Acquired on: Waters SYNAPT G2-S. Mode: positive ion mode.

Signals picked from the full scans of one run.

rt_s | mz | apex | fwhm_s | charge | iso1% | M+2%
768 | 552.334 | 2.9e2 | 5 | - | - | -
768 | 1035.389 | 2.3e2 | 2 | - | - | -
768 | 393.309 | 4.1e2 | 16 | - | - | -
768 | 592.536 | 4.0e2 | 14 | - | - | -
768 | 133.086 | 3.9e2 | 7 | - | - | -
768 | 371.325 | 3.7e2 | 6 | - | - | -
768 | 503.377 | 3.5e2 | 6 | - | - | -
768 | 937.580 | 3.0e2 | 5 | - | - | -
768 | 296.295 | 2.7e2 | 3 | - | - | -
768 | 933.530 | 2.6e2 | 4 | - | - | -
768 | 798.630 | 2.6e2 | 5 | - | - | -
768 | 605.479 | 2.4e2 | 5 | - | - | -
768 | 350.253 | 5.1e2 | 16 | - | - | -
768 | 943.699 | 4.6e2 | 10 | 1 | 68 | -
768 | 546.405 | 4.2e2 | 1 | - | - | -
768 | 663.452 | 3.6e2 | 5 | - | - | -
768 | 794.682 | 3.5e2 | 5 | - | - | -
768 | 703.539 | 3.1e2 | 2 | - | - | -
768 | 343.231 | 2.7e2 | 4 | - | - | -
768 | 419.314 | 2.5e2 | 3 | - | - | -
768 | 617.549 | 2.5e2 | 9 | - | - | -
768 | 575.492 | 2.4e2 | 2 | - | - | -
768 | 385.295 | 2.2e2 | 3 | - | - | -
768 | 171.149 | 3.5e2 | 8 | - | - | -
768 | 611.354 | 3.4e2 | 3 | - | - | -
768 | 952.721 | 3.1e2 | 4 | - | - | -
768 | 883.692 | 2.4e2 | 6 | - | - | -
769 | 1042.352 | 5.4e2 | 4 | - | - | -
769 | 402.362 | 4.0e2 | 5 | - | - | -
769 | 327.234 | 3.9e2 | 4 | - | - | -
769 | 886.548 | 3.8e2 | 4 | - | - | -
769 | 792.660 | 3.8e2 | 8 | - | - | -
769 | 909.726 | 3.3e2 | 7 | - | - | -
769 | 615.492 | 3.2e2 | 5 | - | - | -
769 | 375.251 | 2.5e2 | 11 | - | - | -
769 | 458.349 | 3.6e2 | 6 | - | - | -
769 | 925.708 | 3.4e2 | 6 | - | - | -
769 | 617.513 | 2.3e2 | 8 | - | - | -
769 | 657.571 | 5.4e2 | 8 | - | - | -
769 | 732.548 | 3.8e2 | 7 | - | - | -
769 | 955.689 | 3.5e2 | 5 | - | - | -
769 | 760.582 | 2.8e2 | 4 | - | - | -
769 | 471.233 | 2.4e2 | 5 | - | - | -
769 | 749.512 | 2.3e2 | 3 | - | - | -
769 | 719.531 | 2.2e2 | 4 | - | - | -
771 | 579.530 | 5.6e2 | 6 | 1 | 53 | -
771 | 651.537 | 5.0e2 | 5 | - | - | -
771 | 111.092 | 4.5e2 | 3 | - | - | -
771 | 788.547 | 4.3e2 | 4 | - | - | -
771 | 354.287 | 2.8e2 | 5 | - | - | -
771 | 342.310 | 2.6e2 | 6 | - | - | -
771 | 927.524 | 2.5e2 | 4 | - | - | -
771 | 654.553 | 4.5e2 | 24 | - | - | -
771 | 901.713 | 3.3e2 | 3 | - | - | -
771 | 183.194 | 3.1e2 | 4 | - | - | -
771 | 883.705 | 3.0e2 | 5 | - | - | -
771 | 89.060 | 3.0e2 | 10 | - | - | -
771 | 510.436 | 2.6e2 | 4 | - | - | -
771 | 540.445 | 2.3e2 | 3 | - | - | -
771 | 815.601 | 2.2e2 | 3 | - | - | -
772 | 595.363 | 5.5e2 | 11 | - | - | -
772 | 885.545 | 5.0e2 | 6 | - | - | -
772 | 465.358 | 4.8e2 | 3 | - | - | -
772 | 326.378 | 4.6e2 | 6 | - | - | -
772 | 171.150 | 4.4e2 | 3 | - | - | -
772 | 367.336 | 4.3e2 | 9 | - | - | -
772 | 640.586 | 3.8e2 | 9 | - | - | -
772 | 772.608 | 3.7e2 | 4 | - | - | -
772 | 810.555 | 3.5e2 | 10 | - | - | -
772 | 369.127 | 3.2e2 | 5 | - | - | -
772 | 738.631 | 2.9e2 | 4 | - | - | -
772 | 853.652 | 2.8e2 | 4 | - | - | -
772 | 494.391 | 2.3e2 | 3 | - | - | -
772 | 885.704 | 2.3e2 | 4 | - | - | -
772 | 595.355 | 4.9e2 | 3 | - | - | -
772 | 614.482 | 4.1e2 | 7 | - | - | -
772 | 761.585 | 4.1e2 | 6 | - | - | -
772 | 351.251 | 3.7e2 | 5 | - | - | -
772 | 575.263 | 3.2e2 | 4 | - | - | -
772 | 277.216 | 3.2e2 | 5 | - | - | -
772 | 384.336 | 3.0e2 | 8 | - | - | -
772 | 816.576 | 2.7e2 | 4 | - | - | -
772 | 640.624 | 2.7e2 | 10 | - | - | -
772 | 199.180 | 2.5e2 | 2 | - | - | -
772 | 659.482 | 2.5e2 | 2 | - | - | -
772 | 413.268 | 2.3e2 | 3 | - | - | -
772 | 479.375 | 2.2e2 | 3 | - | - | -
772 | 653.556 | 5.7e2 | 3 | - | - | -
772 | 909.550 | 4.9e2 | 6 | - | - | -
772 | 792.674 | 4.2e2 | 8 | - | - | -
772 | 927.540 | 3.2e2 | 3 | - | - | -
772 | 908.544 | 3.0e2 | 5 | - | - | -
772 | 679.566 | 2.7e2 | 9 | - | - | -
772 | 963.796 | 2.7e2 | 9 | - | - | -
772 | 817.584 | 2.7e2 | 5 | - | - | -
772 | 399.325 | 4.1e2 | 5 | - | - | -
772 | 457.356 | 3.9e2 | 3 | - | - | -
772 | 427.390 | 3.5e2 | 5 | - | - | -
772 | 170.128 | 3.4e2 | 3 | - | - | -
772 | 570.456 | 2.9e2 | 3 | - | - | -
